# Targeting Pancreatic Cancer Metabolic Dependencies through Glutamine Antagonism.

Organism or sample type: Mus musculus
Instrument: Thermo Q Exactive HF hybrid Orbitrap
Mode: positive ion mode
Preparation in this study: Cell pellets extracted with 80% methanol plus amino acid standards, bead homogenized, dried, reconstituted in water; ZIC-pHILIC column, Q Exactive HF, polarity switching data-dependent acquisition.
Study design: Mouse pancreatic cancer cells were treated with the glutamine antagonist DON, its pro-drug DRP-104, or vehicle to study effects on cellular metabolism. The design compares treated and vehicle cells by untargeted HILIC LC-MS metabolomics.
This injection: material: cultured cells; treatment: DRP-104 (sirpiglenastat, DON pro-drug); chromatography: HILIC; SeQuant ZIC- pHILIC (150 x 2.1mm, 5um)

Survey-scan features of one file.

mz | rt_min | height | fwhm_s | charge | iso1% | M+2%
204.0980 | 10.39 | 6.4e4 | 21 | - | - | -
264.1072 | 10.39 | 5.5e4 | 12 | - | - | -
78.0399 | 10.39 | 5.5e4 | 17 | - | - | -
233.0629 | 10.41 | 1.2e5 | 21 | - | - | -
226.1796 | 10.41 | 9.1e4 | 79 | - | - | -
293.0795 | 10.41 | 5.3e4 | 12 | - | - | -
78.0275 | 10.41 | 4.6e4 | 9 | - | - | -
308.0448 | 10.41 | 4.6e4 | 17 | - | - | -
149.0233 | 10.43 | 2.2e5 | 63 | 1 | 8 | -
292.0348 | 10.43 | 8.9e4 | 14 | - | - | -
212.1488 | 10.43 | 8.1e4 | 5 | - | - | -
221.0419 | 10.43 | 7.1e4 | 15 | - | - | -
748.6170 | 10.43 | 5.9e4 | 46 | 1 | 34 | -
487.6795 | 10.43 | 3.8e4 | 12 | - | - | -
289.0481 | 10.43 | 3.8e4 | 23 | - | - | -
236.1494 | 10.45 | 3.7e4 | 17 | - | - | -
212.1528 | 10.47 | 7.8e4 | 9 | - | - | -
362.1004 | 10.47 | 7.0e4 | 13 | - | - | -
212.2063 | 10.47 | 6.0e4 | 21 | - | - | -
309.0412 | 10.50 | 1.7e5 | 18 | - | - | -
111.0443 | 10.50 | 1.6e5 | 12 | - | - | -
168.0767 | 10.50 | 1.1e5 | 13 | - | - | -
263.0732 | 10.50 | 8.9e4 | 13 | - | - | -
129.0547 | 10.52 | 2.9e5 | 12 | - | - | -
212.1508 | 10.52 | 2.3e5 | 16 | - | - | -
165.0758 | 10.52 | 2.0e5 | 11 | - | - | -
83.0498 | 10.52 | 1.6e5 | 14 | - | - | -
147.0651 | 10.52 | 1.2e5 | 12 | - | - | -
69.0342 | 10.52 | 1.2e5 | 12 | - | - | -
230.1131 | 10.52 | 9.4e4 | 12 | - | - | -
228.1956 | 10.52 | 8.9e4 | 48 | - | - | -
85.0290 | 10.52 | 7.6e4 | 17 | - | - | -
121.9415 | 10.52 | 5.8e4 | 6 | - | - | -
99.0444 | 10.52 | 5.3e4 | 12 | - | - | -
313.1748 | 10.52 | 5.2e4 | 84 | - | - | -
229.1175 | 10.52 | 4.4e4 | 10 | - | - | -
206.1022 | 10.52 | 4.0e4 | 20 | - | - | -
287.0593 | 10.54 | 2.4e5 | 9 | - | - | -
304.0858 | 10.54 | 2.3e5 | 7 | - | - | -
211.3655 | 10.54 | 6.8e4 | 29 | - | - | -
332.0941 | 10.54 | 6.4e4 | 10 | - | - | -
211.9835 | 10.54 | 6.4e4 | 19 | - | - | -
212.8278 | 10.54 | 6.3e4 | 25 | - | - | -
251.0385 | 10.54 | 5.9e4 | 9 | - | - | -
152.0567 | 10.54 | 5.6e4 | 20 | - | - | -
247.1283 | 10.54 | 5.3e4 | 22 | - | - | -
303.0893 | 10.54 | 4.6e4 | 9 | - | - | -
211.1555 | 10.54 | 4.5e4 | 15 | - | - | -
82.9455 | 10.54 | 4.1e4 | 19 | - | - | -
286.0627 | 10.54 | 4.1e4 | 9 | - | - | -
80.9485 | 10.57 | 1.4e5 | 22 | - | - | -
333.0852 | 10.57 | 6.3e4 | 13 | - | - | -
211.4254 | 10.57 | 5.9e4 | 14 | - | - | -
212.7675 | 10.57 | 5.5e4 | 14 | - | - | -
212.1263 | 10.57 | 4.3e4 | 18 | - | - | -
292.1017 | 10.59 | 1.6e5 | 14 | 1 | 13 | -
210.0975 | 10.59 | 5.6e4 | 19 | - | - | -
346.1236 | 10.59 | 4.4e4 | 13 | - | - | -
187.0600 | 10.59 | 3.9e4 | 14 | - | - | -
125.1075 | 10.59 | 3.8e4 | 10 | - | - | -
168.0688 | 10.64 | 2.2e5 | 69 | - | - | -
250.0847 | 10.64 | 4.0e4 | 15 | - | - | -
212.0398 | 10.66 | 2.2e5 | 8 | 1 | 16 | -
86.0970 | 10.66 | 1.4e5 | 79 | - | - | -
332.1455 | 10.66 | 8.1e4 | 11 | - | - | -
193.0818 | 10.66 | 6.5e4 | 17 | - | - | -
308.0899 | 10.66 | 5.7e4 | 17 | - | - | -
124.9996 | 10.69 | 1.4e5 | 4 | - | - | -
313.9822 | 10.69 | 3.7e4 | 11 | - | - | -
212.1514 | 10.71 | 2.2e5 | 8 | - | - | -
114.0551 | 10.71 | 4.8e4 | 23 | - | - | -
78.0269 | 10.73 | 8.6e4 | 14 | - | - | -
191.1022 | 10.73 | 5.4e4 | 8 | - | - | -
302.0702 | 10.75 | 3.0e5 | 11 | - | - | -
120.0655 | 10.75 | 2.0e5 | 5 | - | - | -
389.0549 | 10.75 | 6.5e4 | 13 | - | - | -
154.0610 | 10.75 | 5.9e4 | 8 | - | - | -
151.0613 | 10.75 | 5.1e4 | 15 | - | - | -
378.0549 | 10.75 | 4.6e4 | 8 | - | - | -
122.0812 | 10.75 | 4.1e4 | 8 | - | - | -
124.0871 | 10.75 | 3.9e4 | 8 | - | - | -
177.0432 | 10.78 | 2.3e5 | 13 | - | - | -
212.0380 | 10.78 | 1.5e5 | 7 | - | - | -
487.6856 | 10.78 | 1.5e5 | 6 | - | - | -
115.0391 | 10.78 | 1.1e5 | 10 | - | - | -
163.1327 | 10.78 | 8.4e4 | 13 | - | - | -
380.0468 | 10.78 | 5.8e4 | 8 | - | - | -
388.0791 | 10.78 | 3.8e4 | 7 | - | - | -
336.0517 | 10.80 | 2.8e5 | 13 | - | - | -
448.0490 | 10.80 | 2.7e5 | 12 | - | - | -
179.0403 | 10.80 | 2.2e5 | 12 | - | - | -
391.0517 | 10.80 | 2.2e5 | 12 | - | - | -
497.0581 | 10.80 | 2.0e5 | 9 | - | - | -
499.0549 | 10.80 | 1.9e5 | 12 | - | - | -
501.0524 | 10.80 | 1.6e5 | 10 | - | - | -
166.0621 | 10.80 | 1.3e5 | 5 | - | - | -
439.0633 | 10.80 | 1.3e5 | 12 | - | - | -
78.0044 | 10.80 | 1.3e5 | 13 | - | - | -
395.0464 | 10.80 | 1.1e5 | 9 | - | - | -
518.0370 | 10.80 | 9.3e4 | 5 | - | - | -
